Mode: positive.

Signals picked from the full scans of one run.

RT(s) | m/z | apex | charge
153 | 107.050 | 1.6e1 | -
153 | 482.199 | 1.3e1 | -
154 | 130.971 | 2.4e1 | -
155 | 128.958 | 2.7e1 | -
155 | 155.003 | 1.8e1 | -
156 | 434.161 | 5.2e1 | -
156 | 221.091 | 1.3e1 | -
157 | 222.081 | 1.0e1 | -
158 | 111.019 | 1.2e1 | -
158 | 370.006 | 4.0e1 | -
158 | 130.968 | 2.8e1 | -
158 | 200.148 | 1.0e1 | -
158 | 243.143 | 6.1e0 | -
159 | 274.182 | 1.4e1 | -
159 | 139.028 | 6.1e0 | -
159 | 227.108 | 2.9e1 | -
159 | 195.130 | 2.7e1 | -
159 | 157.139 | 1.5e1 | -
160 | 261.055 | 2.9e1 | -
161 | 123.050 | 2.3e1 | -
162 | 202.115 | 3.0e1 | -
162 | 461.210 | 7.1e0 | -
163 | 186.956 | 2.1e1 | -
164 | 132.102 | 8.7e0 | -
164 | 111.022 | 2.0e1 | -
164 | 111.981 | 9.1e0 | -
165 | 158.003 | 9.5e0 | -
166 | 201.007 | 9.7e0 | -
167 | 260.164 | 4.6e1 | -
167 | 159.032 | 2.8e1 | -
167 | 308.100 | 2.4e1 | -
167 | 516.239 | 1.7e1 | -
167 | 112.080 | 7.1e0 | -
167 | 166.091 | 7.1e0 | -
168 | 128.955 | 2.8e1 | -
168 | 344.192 | 8.1e0 | -
169 | 130.973 | 2.9e1 | -
169 | 201.015 | 1.1e1 | -
169 | 138.061 | 8.1e0 | -
171 | 112.967 | 6.1e0 | -
172 | 102.094 | 2.0e1 | -
173 | 186.963 | 1.4e1 | -
173 | 110.020 | 1.0e1 | -
174 | 130.015 | 6.1e0 | -
175 | 363.169 | 2.9e1 | -
175 | 107.070 | 7.6e0 | -
175 | 111.022 | 2.3e1 | -
176 | 243.141 | 4.3e1 | -
176 | 135.108 | 2.7e1 | -
176 | 229.162 | 2.7e1 | -
177 | 135.102 | 3.8e1 | -
177 | 332.216 | 2.1e1 | -
178 | 186.961 | 1.3e1 | -
178 | 518.266 | 8.1e0 | -
178 | 115.967 | 6.1e0 | -
178 | 169.975 | 7.1e0 | -
180 | 158.966 | 5.0e1 | -
180 | 499.119 | 2.0e1 | -
180 | 111.983 | 7.1e0 | -
180 | 461.227 | 7.1e0 | -
181 | 155.007 | 2.1e1 | -
181 | 130.968 | 2.1e1 | -
182 | 239.150 | 1.7e1 | -
183 | 302.214 | 2.5e1 | -
183 | 116.080 | 1.2e1 | -
185 | 139.970 | 6.2e0 | -
186 | 115.963 | 1.3e1 | -
186 | 112.020 | 6.4e0 | -
186 | 114.978 | 6.4e0 | -
186 | 127.039 | 1.6e1 | -
186 | 318.167 | 9.3e0 | -
187 | 757.182 | 4.8e1 | -
187 | 516.237 | 6.1e0 | -
187 | 375.122 | 8.1e0 | -
189 | 102.091 | 1.6e1 | -
189 | 110.020 | 9.1e0 | -
189 | 142.973 | 6.1e0 | -
190 | 186.959 | 1.8e1 | -
190 | 114.969 | 7.1e0 | -
190 | 158.964 | 4.4e1 | -
191 | 130.067 | 1.2e1 | -
192 | 146.064 | 4.3e1 | -
193 | 489.274 | 7.9e0 | -
193 | 483.049 | 4.4e1 | -
193 | 442.019 | 1.6e1 | -
194 | 353.093 | 4.9e1 | -
194 | 113.061 | 2.0e1 | -
194 | 177.058 | 2.2e1 | -
195 | 267.134 | 3.5e1 | -
195 | 438.165 | 1.6e1 | -
195 | 302.125 | 1.5e1 | -
195 | 156.971 | 7.1e0 | -
195 | 563.256 | 1.4e1 | -
196 | 102.092 | 1.9e1 | -
196 | 743.212 | 1.6e1 | -
196 | 318.199 | 8.2e0 | -
196 | 727.215 | 3.8e1 | -
196 | 155.007 | 2.3e1 | -
196 | 115.968 | 7.1e0 | -
198 | 158.004 | 1.3e1 | -
199 | 102.094 | 1.9e1 | -
199 | 171.070 | 3.0e1 | -
199 | 111.987 | 9.8e0 | -
200 | 261.151 | 5.0e1 | -
201 | 227.171 | 1.7e1 | -
201 | 730.161 | 4.7e1 | -
201 | 110.021 | 1.1e1 | -
202 | 130.973 | 2.9e1 | -
203 | 128.955 | 3.4e1 | -
203 | 155.002 | 2.5e1 | -
203 | 661.100 | 1.4e1 | -
204 | 186.963 | 1.3e1 | -
205 | 111.984 | 1.1e1 | -
206 | 113.968 | 5.1e1 | -
206 | 147.046 | 3.1e1 | -
208 | 694.061 | 1.4e1 | -
208 | 417.221 | 7.1e0 | -
208 | 613.121 | 1.2e1 | -
208 | 185.986 | 1.2e1 | -
209 | 316.228 | 2.6e1 | -
209 | 421.100 | 1.3e1 | -
210 | 155.000 | 2.3e1 | -
210 | 186.958 | 2.1e1 | -
211 | 130.968 | 2.8e1 | -
211 | 339.109 | 1.9e1 | -
212 | 259.110 | 2.9e1 | -
212 | 177.057 | 6.9e0 | -
212 | 111.021 | 1.9e1 | -
212 | 130.159 | 8.1e0 | -
213 | 263.149 | 1.2e1 | -
213 | 363.108 | 4.7e1 | -
214 | 438.189 | 3.8e1 | -
214 | 457.115 | 2.8e1 | -
215 | 295.133 | 4.2e1 | -
216 | 680.075 | 3.0e1 | -
216 | 111.018 | 2.1e1 | -
216 | 116.068 | 7.3e0 | -
216 | 681.076 | 2.6e1 | -
216 | 185.994 | 1.0e1 | -
217 | 603.128 | 3.6e1 | -
218 | 130.971 | 3.1e1 | -
218 | 102.096 | 2.1e1 | -
218 | 111.986 | 1.0e1 | -
218 | 115.971 | 9.1e0 | -
218 | 391.106 | 8.1e0 | -
219 | 201.019 | 1.1e1 | -
219 | 107.068 | 6.9e0 | -
220 | 444.213 | 3.2e1 | -
220 | 186.960 | 1.9e1 | -
221 | 155.005 | 2.3e1 | -
221 | 147.048 | 5.2e1 | -
222 | 617.266 | 1.6e1 | -
222 | 584.162 | 1.0e1 | -
222 | 229.152 | 9.3e0 | -
223 | 111.025 | 2.3e1 | -
223 | 744.204 | 1.1e1 | -
224 | 128.956 | 2.5e1 | -
224 | 112.020 | 9.1e0 | -
224 | 139.028 | 7.1e0 | -
224 | 185.983 | 7.1e0 | -
224 | 113.968 | 4.9e1 | -
225 | 186.968 | 2.3e1 | -
225 | 111.021 | 2.5e1 | -
226 | 452.175 | 2.5e1 | -
226 | 155.003 | 2.3e1 | 1
227 | 584.864 | 2.6e1 | -
228 | 680.080 | 5.2e1 | -
228 | 338.553 | 2.7e1 | -
228 | 1184.278 | 1.7e1 | -
228 | 924.645 | 1.4e1 | -
228 | 332.225 | 1.1e1 | -
228 | 681.082 | 4.2e1 | -
228 | 586.189 | 1.7e1 | -
228 | 1212.209 | 1.1e1 | 1
229 | 318.039 | 1.7e1 | -
229 | 177.060 | 2.2e1 | -
230 | 155.008 | 2.7e1 | -
230 | 207.067 | 2.2e1 | -
230 | 128.954 | 2.0e1 | -
230 | 102.092 | 2.1e1 | -
231 | 1163.317 | 2.9e1 | -
231 | 409.190 | 1.6e1 | -
231 | 986.305 | 6.1e0 | -
232 | 598.179 | 8.1e0 | -
232 | 436.178 | 9.1e0 | -
233 | 341.147 | 4.4e1 | -
233 | 1182.223 | 2.5e1 | -
233 | 445.123 | 1.2e1 | -
233 | 587.145 | 4.5e1 | -
233 | 569.185 | 2.6e1 | -
234 | 330.045 | 1.1e1 | -
234 | 385.135 | 4.2e1 | -
234 | 1229.240 | 1.9e1 | -
234 | 617.089 | 9.3e0 | -
235 | 627.146 | 4.2e1 | -
235 | 1223.296 | 1.4e1 | -
236 | 182.984 | 1.3e1 | -
237 | 153.131 | 1.9e1 | -
237 | 1000.111 | 1.7e1 | -
237 | 100.512 | 6.1e0 | -
